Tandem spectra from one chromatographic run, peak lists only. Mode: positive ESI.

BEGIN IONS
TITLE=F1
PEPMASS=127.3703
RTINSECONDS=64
110.0087 78
100.0242 18
96.0333 7
91.0228 4
87.0280 4
86.9927 35
86.9560 4
85.9632 5
84.9597 12
82.0137 100
81.0696 5
80.9927 5
68.9822 64
56.9651 8
END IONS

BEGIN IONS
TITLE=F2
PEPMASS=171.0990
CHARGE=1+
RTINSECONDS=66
171.0990 32
162.9495 4
130.9663 16
130.0171 7
130.0079 12
125.9859 7
112.9557 3
112.0063 26
111.0093 8
109.9586 11
88.9525 50
84.9596 100
84.0113 3
71.9519 7
END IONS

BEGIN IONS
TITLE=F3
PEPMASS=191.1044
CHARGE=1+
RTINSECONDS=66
155.9966 7
149.9523 21
132.9028 7
131.0010 10
128.0190 21
125.9861 15
125.9641 7
110.0086 95
105.9628 54
102.0131 12
85.9629 5
84.9596 100
82.0136 8
59.0494 17
END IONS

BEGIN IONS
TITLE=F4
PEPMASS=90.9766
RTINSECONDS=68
82.0137 10
79.0177 4
72.9370 7
72.0806 3
71.0290 7
70.9806 5
70.0125 13
62.0238 6
61.0074 7
56.9650 100
END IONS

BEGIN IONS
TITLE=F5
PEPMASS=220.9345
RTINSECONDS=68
203.0593 2
175.0241 5
162.1124 64
150.9814 9
148.0186 3
146.0689 10
133.0371 8
131.0111 5
130.0079 100
102.0126 2
90.9765 72
84.9595 6
78.9969 13
60.0558 2
END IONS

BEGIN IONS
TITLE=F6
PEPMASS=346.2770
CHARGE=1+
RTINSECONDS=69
304.2309 30
287.2213 7
286.2195 59
230.2115 5
223.9839 3
214.9182 3
212.1333 3
117.0732 16
93.0367 5
90.9765 4
78.0047 3
76.0301 3
75.0261 100
60.0558 35
END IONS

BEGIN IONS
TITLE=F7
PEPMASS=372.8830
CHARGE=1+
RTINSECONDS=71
191.1821 6
102.9521 5
90.9766 52
73.0872 5
73.0466 10
61.0469 4
60.0558 100
END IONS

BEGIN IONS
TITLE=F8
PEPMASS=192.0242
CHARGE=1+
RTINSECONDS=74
192.0244 9
176.0702 26
174.0553 5
174.0143 7
164.9844 8
146.9736 4
133.1053 13
132.1017 100
120.0235 5
110.0084 10
107.9596 7
105.9627 7
102.0130 9
59.0494 15
END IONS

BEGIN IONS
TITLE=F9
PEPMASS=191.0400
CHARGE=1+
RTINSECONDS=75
191.0404 9
174.0760 4
149.9526 5
149.0235 2
133.1053 2
132.1017 100
128.0709 2
125.9861 1
110.0086 1
105.9628 10
102.0129 3
84.9596 14
59.0493 11
57.0699 1
END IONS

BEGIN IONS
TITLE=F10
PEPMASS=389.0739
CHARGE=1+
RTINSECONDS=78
389.0733 9
255.0149 15
237.0056 19
207.0473 13
206.0715 16
206.0458 100
205.0680 28
199.9771 10
191.0225 7
187.9771 10
173.9608 8
169.9661 16
157.9657 8
132.9584 9
END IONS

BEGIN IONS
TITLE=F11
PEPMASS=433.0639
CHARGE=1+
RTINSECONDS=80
325.0220 5
322.0340 20
313.0191 8
312.0145 21
297.0256 34
255.0157 58
237.0053 100
199.9765 17
184.0631 6
173.9605 8
169.9655 6
114.9472 6
98.9839 24
90.0541 5
END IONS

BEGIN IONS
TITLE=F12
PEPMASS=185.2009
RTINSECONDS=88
185.2010 15
143.0634 1
105.1102 17
104.1068 100
99.9691 1
86.0963 4
70.0368 1
69.0335 2
60.0809 2
END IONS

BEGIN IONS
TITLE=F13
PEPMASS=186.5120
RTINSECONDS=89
164.9847 4
163.9400 3
156.0358 3
146.9730 2
145.9297 5
119.9750 2
109.1012 4
106.1112 4
105.9350 2
105.1101 7
104.1068 100
101.9646 5
86.0963 3
55.9349 2
END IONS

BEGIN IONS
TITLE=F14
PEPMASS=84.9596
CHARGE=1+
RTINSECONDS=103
84.9599 36
67.0543 39
57.0338 43
56.9651 100
END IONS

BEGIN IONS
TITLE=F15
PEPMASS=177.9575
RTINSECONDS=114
161.0787 20
160.0754 100
159.9455 3
150.0266 7
149.0231 48
141.9586 3
140.9858 2
128.9504 6
118.0315 4
117.9345 3
113.9636 5
96.9607 5
75.0259 4
56.9647 2
END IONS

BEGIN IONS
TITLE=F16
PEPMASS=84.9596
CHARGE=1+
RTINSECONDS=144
84.9597 82
67.0543 100
65.8873 29
56.9650 100
END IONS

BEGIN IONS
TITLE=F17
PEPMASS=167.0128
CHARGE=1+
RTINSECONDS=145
149.0443 7
149.0238 9
142.9671 5
131.9295 14
126.9717 8
125.9864 5
124.9564 5
111.0201 7
107.9059 5
105.9629 10
103.9557 5
84.9595 100
73.0647 12
59.0493 5
END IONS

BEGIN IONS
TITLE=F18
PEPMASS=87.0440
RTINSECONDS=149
87.0440 100
79.9805 2
79.0177 3
72.9368 5
70.9800 4
70.0651 29
70.0127 16
69.0335 4
61.0073 11
59.0493 2
56.9650 96
END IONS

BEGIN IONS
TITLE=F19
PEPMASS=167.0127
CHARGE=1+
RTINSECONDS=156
149.0442 5
149.0235 7
142.9670 4
131.9297 7
126.9720 6
125.9863 4
125.9643 3
124.9566 4
111.0205 4
108.9614 3
105.9628 11
84.9596 100
73.0648 11
59.0492 4
END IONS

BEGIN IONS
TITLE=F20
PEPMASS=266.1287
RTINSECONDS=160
266.1286 100
264.0244 1
252.8838 1
227.9117 1
220.1509 2
219.1490 14
215.1187 1
177.0908 6
149.0705 1
117.1233 1
98.9839 3
54.9326 1
END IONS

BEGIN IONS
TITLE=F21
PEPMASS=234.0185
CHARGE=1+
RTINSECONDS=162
218.1102 4
217.1277 4
217.1067 100
199.0969 7
189.0208 7
173.0806 62
163.0047 3
155.0700 36
119.0485 14
111.0438 24
101.0594 7
100.1117 4
99.9604 3
83.0490 3
END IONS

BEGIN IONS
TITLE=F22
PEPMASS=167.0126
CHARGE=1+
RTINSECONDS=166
149.0450 6
149.0234 7
142.9666 5
131.9296 3
126.9717 6
125.9861 6
111.0205 4
108.9612 3
107.0856 4
105.9629 12
85.9453 3
84.9596 100
73.0647 12
59.0492 4
END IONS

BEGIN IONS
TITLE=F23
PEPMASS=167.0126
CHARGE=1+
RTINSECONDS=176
149.0447 5
149.0234 7
142.9670 5
126.9720 5
125.9862 5
124.9560 4
111.0204 5
108.9613 3
107.0853 3
105.9629 12
103.9555 4
84.9596 100
73.0648 10
59.0492 3
END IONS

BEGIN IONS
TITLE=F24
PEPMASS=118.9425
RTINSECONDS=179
118.9428 3
115.9640 15
102.0129 11
100.9566 3
92.0574 3
91.0542 100
88.0037 3
78.9985 10
77.0229 3
75.0259 12
72.9368 8
58.0652 4
56.9648 8
56.9424 3
END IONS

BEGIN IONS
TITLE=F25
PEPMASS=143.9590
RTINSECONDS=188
126.9719 3
125.0958 3
122.0191 9
121.9659 4
108.9613 3
104.0087 8
103.9554 11
102.0130 3
97.1009 5
85.9450 4
84.9596 100
84.9377 3
83.0853 3
55.0544 4
END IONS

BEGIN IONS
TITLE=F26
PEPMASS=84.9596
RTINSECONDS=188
84.9596 79
80.9781 13
67.0545 16
56.9649 100
END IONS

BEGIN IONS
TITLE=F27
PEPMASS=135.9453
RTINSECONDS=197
118.9425 4
118.0317 4
107.0487 4
92.0524 2
91.0539 4
90.9473 4
89.0595 23
74.9528 8
74.0680 7
73.0647 100
72.9370 12
59.0492 2
56.9424 8
55.9347 6
END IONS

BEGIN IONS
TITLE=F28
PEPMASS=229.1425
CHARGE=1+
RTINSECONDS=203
229.1401 35
212.0898 6
211.0866 100
164.9423 6
163.9398 38
149.0602 5
145.9296 35
141.9580 6
128.9510 10
115.9639 6
113.9639 7
97.9689 5
96.9608 17
55.9345 9
END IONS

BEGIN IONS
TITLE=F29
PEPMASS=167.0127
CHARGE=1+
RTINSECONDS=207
149.0441 5
149.0236 7
142.9664 5
126.9718 7
125.9865 4
125.9642 4
124.9561 5
111.0206 4
108.9615 5
105.9629 13
85.9454 4
84.9596 100
73.0647 13
59.0493 5
END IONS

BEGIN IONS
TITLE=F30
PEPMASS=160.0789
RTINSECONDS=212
141.9585 12
136.0423 4
133.0647 9
128.9509 4
127.9792 4
118.0317 16
113.9636 100
97.9687 27
96.9608 3
92.0525 8
75.0260 12
72.9371 14
56.9425 9
55.9347 4
END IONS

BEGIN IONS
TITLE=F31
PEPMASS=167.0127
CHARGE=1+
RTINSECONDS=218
149.0446 6
149.0236 7
142.9672 5
126.9717 6
125.9863 4
124.9564 4
121.1012 3
113.9405 3
111.0205 5
108.9612 3
105.9629 14
84.9596 100
73.0647 11
59.0492 4
END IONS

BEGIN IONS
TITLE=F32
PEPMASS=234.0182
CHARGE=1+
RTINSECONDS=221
217.1068 100
199.0970 9
194.9403 4
189.0210 11
175.9764 4
173.0807 64
155.0701 39
117.9712 3
113.9640 7
111.0439 26
102.9478 4
100.1119 3
99.9603 4
83.0491 4
END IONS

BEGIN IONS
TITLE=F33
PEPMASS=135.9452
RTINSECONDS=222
118.0318 6
117.0907 3
100.9321 2
95.0488 2
92.0526 2
91.0540 2
90.9475 3
89.0596 21
75.0259 2
74.9527 5
74.0681 10
73.0647 100
72.9371 7
56.9424 3
END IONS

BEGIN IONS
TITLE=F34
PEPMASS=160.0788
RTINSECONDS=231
141.9585 11
133.0649 12
128.9505 4
127.9793 6
118.0319 22
113.9637 100
97.9688 25
96.9609 3
92.0526 10
75.0261 14
74.0421 4
72.9371 16
56.9425 8
55.9348 3
END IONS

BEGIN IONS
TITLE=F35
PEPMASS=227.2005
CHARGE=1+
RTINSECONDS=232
186.9566 13
177.9564 11
163.9402 83
145.9548 14
145.9296 100
135.9453 21
128.9506 39
117.9347 12
114.9714 11
105.9348 16
101.9646 13
96.9609 30
73.9449 13
55.9347 17
END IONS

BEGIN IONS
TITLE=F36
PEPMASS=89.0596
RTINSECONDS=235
89.0594 11
72.0806 37
72.0443 85
70.0650 51
61.0286 100
56.9651 81
END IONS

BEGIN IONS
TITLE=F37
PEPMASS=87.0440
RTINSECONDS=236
87.0440 69
79.0176 2
72.9371 2
70.9802 4
70.0650 36
70.0125 16
69.0334 3
61.0073 11
60.0445 2
56.9650 100
END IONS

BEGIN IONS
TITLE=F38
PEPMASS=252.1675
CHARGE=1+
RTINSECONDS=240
212.0371 6
211.9758 7
194.9411 9
163.0759 8
152.0464 9
150.0267 14
149.0232 58
137.0954 7
130.9662 25
121.0618 6
120.0570 100
101.0589 6
59.0493 9
58.9608 6
END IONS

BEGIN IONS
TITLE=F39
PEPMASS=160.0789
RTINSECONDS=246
141.9584 13
136.0428 3
133.0647 13
127.9793 6
118.0318 25
117.0701 3
113.9636 100
97.9687 25
96.9609 2
92.0526 11
75.0260 15
72.9371 16
56.9425 8
55.9347 5
END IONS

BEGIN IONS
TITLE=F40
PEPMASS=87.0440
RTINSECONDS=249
87.0441 59
79.8775 2
70.9802 3
70.0651 39
70.0125 13
69.0337 4
61.0074 6
60.0357 2
59.0492 2
56.9650 100
51.9088 2
END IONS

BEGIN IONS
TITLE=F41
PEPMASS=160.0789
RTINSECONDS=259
141.9584 10
136.0422 5
133.0647 12
128.9507 3
127.9790 4
118.0317 23
113.9635 100
97.9687 22
96.9610 3
92.0524 12
75.0260 15
72.9370 13
56.9424 7
55.9346 4
END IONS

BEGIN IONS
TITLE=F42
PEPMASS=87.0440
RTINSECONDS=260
87.0440 85
70.9804 4
70.0651 34
70.0126 14
69.0697 2
69.0334 3
61.0074 13
56.9650 100
END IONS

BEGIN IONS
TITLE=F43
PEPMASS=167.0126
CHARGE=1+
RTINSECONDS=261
149.0449 3
149.0235 11
142.9668 6
126.9718 5
125.9862 4
124.9564 5
113.9401 3
111.0208 5
108.9613 4
107.0855 3
105.9628 10
84.9596 100
73.0648 13
59.0492 4
END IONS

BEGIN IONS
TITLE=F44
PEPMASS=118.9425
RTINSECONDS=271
115.9638 18
102.0129 9
91.0541 100
88.0040 3
78.9974 4
77.0228 5
77.0053 7
76.0255 5
75.0260 14
72.9369 4
60.9866 4
58.0652 5
56.9649 3
56.9423 7
END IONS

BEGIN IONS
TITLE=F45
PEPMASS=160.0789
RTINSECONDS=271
141.9586 11
136.0423 3
133.0646 10
128.9507 3
127.9793 5
118.0317 21
113.9636 100
97.9687 24
96.9609 3
92.0525 11
75.0260 15
72.9370 15
56.9424 7
55.9347 4
END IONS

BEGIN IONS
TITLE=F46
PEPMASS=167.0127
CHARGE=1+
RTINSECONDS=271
149.9529 3
149.0440 5
149.0237 8
142.9665 5
126.9718 6
125.9859 5
124.9559 4
111.0204 4
108.9613 5
105.9629 12
85.9450 4
84.9596 100
73.0647 12
59.0494 5
END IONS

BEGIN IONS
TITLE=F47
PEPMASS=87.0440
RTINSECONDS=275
87.0439 71
79.0178 4
72.9370 3
70.9803 3
70.0651 33
70.0124 12
61.0073 9
59.0492 3
56.9650 100
END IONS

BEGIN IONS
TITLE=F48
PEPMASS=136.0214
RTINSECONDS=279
136.0214 32
118.0317 7
117.9589 1
117.0908 2
92.0523 3
91.0544 1
90.9473 2
89.0595 18
75.0258 5
74.9525 1
74.0679 9
73.0647 100
72.9369 3
56.9424 1
END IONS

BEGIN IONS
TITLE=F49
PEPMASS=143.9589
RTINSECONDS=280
126.9721 6
122.0189 8
121.9658 3
108.9613 4
104.0085 9
103.9555 9
97.1012 6
97.0648 3
85.9452 3
84.9596 100
83.0853 3
81.0696 4
67.9347 3
55.0543 5
END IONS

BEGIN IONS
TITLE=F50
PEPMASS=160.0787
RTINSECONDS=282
141.9586 12
136.0421 4
133.0645 12
128.9503 5
127.9793 5
118.0317 22
113.9636 100
97.9687 28
96.9611 5
92.0525 12
75.0261 16
72.9371 18
56.9425 8
55.9347 4
END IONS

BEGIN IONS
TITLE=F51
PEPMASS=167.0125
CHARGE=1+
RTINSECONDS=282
149.0449 7
149.0233 9
142.9669 5
126.9717 6
125.9861 5
124.9563 5
113.9403 4
111.0205 4
108.9612 5
105.9629 14
105.0335 4
84.9596 100
73.0647 14
59.0491 5
END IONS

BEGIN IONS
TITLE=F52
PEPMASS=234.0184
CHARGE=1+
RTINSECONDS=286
218.1104 6
217.1067 100
199.0959 8
194.9403 6
189.0206 8
173.0806 56
163.0046 3
155.0700 41
117.9710 5
113.9635 13
111.0438 21
100.1119 3
99.9604 5
83.0488 6
END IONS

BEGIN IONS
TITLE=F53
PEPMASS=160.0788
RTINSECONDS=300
141.9584 10
136.0420 4
133.0646 12
128.9507 4
127.9792 6
118.0317 24
117.0700 3
113.9635 100
97.9687 22
92.0524 13
75.0260 17
72.9370 17
56.9424 7
55.9347 4
END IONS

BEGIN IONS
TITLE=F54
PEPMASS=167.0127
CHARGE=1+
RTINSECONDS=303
149.0449 5
149.0237 7
142.9668 5
126.9720 7
125.9860 5
124.9563 6
111.0203 4
108.9614 4
105.9627 13
103.9554 3
85.9451 3
84.9596 100
73.0648 14
59.0492 4
END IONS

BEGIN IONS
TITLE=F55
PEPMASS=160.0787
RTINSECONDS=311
141.9585 13
136.0425 5
133.0647 12
128.9508 5
127.9791 7
118.0318 25
113.9636 100
97.9687 28
96.9609 5
92.0525 14
75.0260 17
72.9370 16
56.9425 9
55.9346 4
END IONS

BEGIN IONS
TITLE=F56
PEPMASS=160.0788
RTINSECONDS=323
141.9586 12
133.0647 12
128.9508 4
127.9792 6
118.0318 25
113.9636 100
97.9687 25
96.9608 4
92.0525 12
75.0261 15
74.0421 4
72.9371 15
56.9425 8
55.9346 3
END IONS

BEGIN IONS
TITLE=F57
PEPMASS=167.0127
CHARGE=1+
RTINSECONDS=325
149.0451 4
149.0234 9
142.9665 6
126.9723 5
125.9859 5
124.9562 5
121.1012 3
111.0205 4
108.9614 5
105.9629 10
85.9453 4
84.9596 100
73.0647 11
59.0493 4
END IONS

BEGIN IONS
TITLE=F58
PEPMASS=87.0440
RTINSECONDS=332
87.0440 64
72.9370 3
70.9803 6
70.0651 41
70.0123 5
69.9572 2
69.0333 4
61.0074 4
59.9905 2
59.0493 2
56.9650 100
END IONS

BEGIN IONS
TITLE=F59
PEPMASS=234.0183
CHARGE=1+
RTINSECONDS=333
217.1067 100
199.0970 6
194.9404 3
189.0209 12
173.0807 59
163.0052 3
155.0701 32
117.9711 3
113.9638 6
111.0439 18
101.0597 3
100.1120 6
99.9607 3
83.0490 5
END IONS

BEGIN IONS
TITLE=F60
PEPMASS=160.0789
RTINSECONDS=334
141.9584 12
136.0421 4
133.0647 11
128.9506 4
127.9793 5
118.0317 24
113.9636 100
97.9687 24
96.9609 4
92.0525 12
75.0260 16
72.9371 16
56.9424 8
55.9347 4
END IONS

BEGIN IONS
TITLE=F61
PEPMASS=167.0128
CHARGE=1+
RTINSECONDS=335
149.0446 5
149.0235 7
142.9668 6
126.9719 6
125.9861 4
125.9638 4
124.9567 5
111.0203 4
108.9615 5
105.9628 13
85.9452 3
84.9596 100
73.0647 12
59.0492 4
END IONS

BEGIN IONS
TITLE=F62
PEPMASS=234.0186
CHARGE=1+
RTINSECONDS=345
217.1069 100
207.0316 6
199.0972 7
194.9405 6
189.0209 10
175.9768 4
173.0808 53
155.0701 35
113.9636 8
111.0439 21
101.0597 5
100.1115 4
83.0489 6
72.9370 5
END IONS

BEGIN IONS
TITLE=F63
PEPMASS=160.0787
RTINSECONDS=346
141.9584 10
136.0423 4
133.0646 12
128.9506 5
127.9791 5
118.0317 26
113.9635 100
97.9687 28
96.9609 6
92.0525 13
75.0260 17
72.9371 14
56.9424 9
55.9347 5
END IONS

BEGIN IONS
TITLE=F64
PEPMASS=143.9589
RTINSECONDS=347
126.9723 5
125.0962 3
122.0191 7
121.9659 3
108.9612 4
104.0085 10
103.9555 8
102.0130 3
97.1011 5
97.0645 3
85.9451 5
84.9596 100
83.0853 4
55.0545 5
END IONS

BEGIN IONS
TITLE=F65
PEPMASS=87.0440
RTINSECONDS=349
87.0439 62
79.0180 2
70.9804 3
70.0651 29
70.0123 11
69.0333 3
61.0073 11
58.0655 2
56.9650 100
52.0371 1
END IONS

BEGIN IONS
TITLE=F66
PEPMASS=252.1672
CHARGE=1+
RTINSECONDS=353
234.1127 24
212.0363 7
163.0754 9
152.0462 6
149.0234 83
130.9662 9
121.0603 9
120.0569 100
117.9405 7
115.0631 6
98.9849 7
59.0493 8
END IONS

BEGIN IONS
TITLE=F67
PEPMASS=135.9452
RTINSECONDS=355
118.0316 5
117.0907 2
93.0698 1
92.0527 4
90.9475 3
89.0596 21
75.0262 1
74.9527 3
74.0682 8
73.0647 100
72.9370 5
56.9423 4
55.9346 1
55.0544 2
END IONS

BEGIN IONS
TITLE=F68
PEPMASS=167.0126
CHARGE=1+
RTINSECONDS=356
149.0444 5
149.0237 6
142.9670 7
126.9718 7
125.9862 4
125.9640 4
124.9560 6
111.0205 5
108.9617 5
107.0855 3
105.9629 11
84.9596 100
73.0647 12
59.0492 4
END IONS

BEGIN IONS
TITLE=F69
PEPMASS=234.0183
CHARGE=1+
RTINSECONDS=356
217.1068 100
207.0312 3
199.0969 9
194.9407 4
189.0212 9
173.0809 63
163.0053 3
155.0701 39
117.9711 7
113.9639 7
111.0440 24
100.1119 4
99.9605 6
83.0490 6
END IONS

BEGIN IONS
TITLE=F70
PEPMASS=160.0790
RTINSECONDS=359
160.0760 5
141.9584 11
136.0423 5
133.0648 13
128.9504 4
127.9793 5
118.0318 28
113.9636 100
97.9687 25
92.0525 15
75.0260 22
74.0420 4
72.9371 14
56.9425 8
END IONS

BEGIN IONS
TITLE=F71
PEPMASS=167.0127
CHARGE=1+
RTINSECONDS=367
149.0445 5
149.0233 10
142.9668 7
126.9716 6
126.9552 4
125.9862 4
124.9562 6
111.0205 5
108.9612 4
105.9628 14
85.9452 4
84.9596 100
73.0647 12
59.0493 5
END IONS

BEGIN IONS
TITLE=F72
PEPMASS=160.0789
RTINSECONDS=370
141.9585 11
136.0419 4
133.0646 12
128.9507 4
127.9791 6
118.0318 31
113.9636 100
97.9688 23
96.9609 5
92.0525 14
75.0261 19
72.9371 15
56.9425 7
55.9347 5
END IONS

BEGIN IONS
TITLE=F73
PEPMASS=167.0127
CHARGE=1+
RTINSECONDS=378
149.0444 5
149.0236 7
142.9666 6
126.9718 6
125.9861 5
124.9561 5
111.0204 4
108.9612 6
107.0853 3
105.9629 11
85.9453 3
84.9596 100
73.0647 11
59.0493 4
END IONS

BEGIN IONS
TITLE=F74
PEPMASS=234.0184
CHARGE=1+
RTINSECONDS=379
218.1108 5
217.1067 100
199.0961 9
194.9408 6
189.0211 7
175.9763 5
173.0806 50
155.0700 37
113.9634 9
111.0438 26
101.0594 5
100.1120 7
99.9605 5
83.0490 6
END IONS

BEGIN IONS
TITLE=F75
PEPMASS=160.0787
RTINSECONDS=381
141.9584 11
136.0423 5
133.0646 9
128.9505 4
127.9792 6
118.0317 24
113.9635 100
97.9687 22
96.9610 5
92.0525 14
75.0260 17
72.9370 17
56.9424 8
55.9347 4
END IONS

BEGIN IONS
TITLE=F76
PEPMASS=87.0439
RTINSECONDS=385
87.0440 80
72.9368 4
70.9802 5
70.9405 2
70.0651 39
70.0124 13
61.0073 16
56.9650 100
END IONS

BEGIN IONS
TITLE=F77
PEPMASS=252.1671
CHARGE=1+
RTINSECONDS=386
197.9381 7
163.0752 24
162.1037 8
152.0477 8
149.0236 47
130.9663 13
121.0595 6
120.0568 100
113.9639 13
101.0594 8
69.9435 5
59.0493 7
END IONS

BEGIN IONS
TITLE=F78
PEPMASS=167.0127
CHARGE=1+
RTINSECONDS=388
149.0445 5
149.0233 8
142.9666 7
126.9719 7
125.9857 6
125.9640 4
124.9564 4
111.0207 5
108.9611 4
107.0854 3
105.9628 11
84.9595 100
73.0647 11
59.0491 3
END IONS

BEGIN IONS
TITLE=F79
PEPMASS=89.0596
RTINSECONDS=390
89.0595 18
72.0807 39
72.0443 80
70.0651 51
61.0286 100
56.9651 85
END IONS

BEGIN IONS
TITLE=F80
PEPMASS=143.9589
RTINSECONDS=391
126.9718 3
125.0963 4
122.0192 9
108.9615 4
104.0086 10
103.9554 8
102.0129 3
97.1011 6
97.0648 3
85.9453 5
84.9596 100
81.0698 3
69.0697 4
55.0544 4
END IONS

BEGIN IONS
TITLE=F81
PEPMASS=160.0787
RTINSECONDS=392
141.9585 12
136.0425 7
133.0647 14
128.9506 7
118.0317 38
113.9636 100
97.9686 24
96.9609 6
92.0525 20
75.0260 25
74.0420 6
72.9371 15
56.9424 8
55.9347 7
END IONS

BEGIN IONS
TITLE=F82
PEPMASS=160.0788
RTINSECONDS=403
141.9586 10
136.0425 6
133.0646 11
128.9505 6
127.9794 6
118.0318 44
113.9636 100
97.9687 26
96.9610 6
92.0525 23
75.0260 27
74.0421 5
72.9371 14
56.9425 8
END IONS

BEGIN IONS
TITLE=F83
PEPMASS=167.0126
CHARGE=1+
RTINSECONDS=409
149.0444 4
149.0235 8
142.9671 6
126.9719 7
125.9860 5
125.9641 4
124.9561 6
111.0206 5
108.9612 5
105.9628 11
85.9452 3
84.9596 100
73.0647 11
59.0493 5
END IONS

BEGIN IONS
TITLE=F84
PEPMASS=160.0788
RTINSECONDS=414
141.9582 9
136.0425 8
133.0645 15
128.9503 5
127.9791 5
118.0316 47
113.9635 100
97.9686 21
96.9607 5
92.0524 23
75.0260 31
74.0418 6
72.9369 14
56.9424 7
END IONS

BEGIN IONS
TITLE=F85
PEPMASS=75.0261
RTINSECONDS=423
75.0259 100
56.9648 77
56.0495 52
END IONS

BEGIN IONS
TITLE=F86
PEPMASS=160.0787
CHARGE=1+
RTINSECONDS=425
141.9586 11
136.0422 10
133.0645 16
128.9506 6
127.9787 5
118.0316 66
113.9635 100
97.9686 21
96.9607 6
92.0524 37
75.0259 43
74.0420 9
72.9370 15
56.9424 7
END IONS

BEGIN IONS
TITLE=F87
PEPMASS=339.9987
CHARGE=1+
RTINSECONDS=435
307.9467 78
278.9817 31
263.9589 100
253.8748 7
END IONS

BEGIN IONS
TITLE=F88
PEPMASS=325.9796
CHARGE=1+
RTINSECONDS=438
310.1622 6
308.0072 33
298.0237 20
280.0126 100
269.9453 21
262.0025 26
180.9518 6
130.8636 5
114.0906 5
98.9841 58
62.0684 4
END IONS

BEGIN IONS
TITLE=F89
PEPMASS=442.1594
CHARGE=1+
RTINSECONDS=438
224.0555 22
219.1135 17
160.0755 100
159.0677 8
END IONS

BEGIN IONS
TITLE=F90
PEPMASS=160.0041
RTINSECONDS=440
141.9586 10
136.0425 15
133.0647 15
128.9506 9
118.0318 90
113.9637 100
97.9687 22
96.9609 11
92.0526 42
75.0261 57
74.0421 10
72.9371 16
56.9425 7
55.9347 7
END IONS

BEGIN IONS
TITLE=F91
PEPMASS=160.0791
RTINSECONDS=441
160.0757 18
141.9586 14
136.0425 12
133.0646 19
128.9507 6
118.0318 85
113.9636 100
97.9688 20
96.9607 6
92.0526 44
75.0260 60
74.0420 11
72.9370 15
56.9424 7
END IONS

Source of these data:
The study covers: Aspergillaceae sp., Meruliaceae sp.
Instrument: Q Exactive Plus
Preparation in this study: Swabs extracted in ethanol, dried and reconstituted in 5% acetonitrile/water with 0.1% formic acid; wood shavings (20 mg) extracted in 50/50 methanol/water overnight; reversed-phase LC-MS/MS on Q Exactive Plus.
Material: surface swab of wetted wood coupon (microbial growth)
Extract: ethanol swab extract
Method: reverse phase LC-MS/MS, Q Exactive Plus
Study: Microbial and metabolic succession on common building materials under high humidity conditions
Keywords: metabolomics, built environment, wood
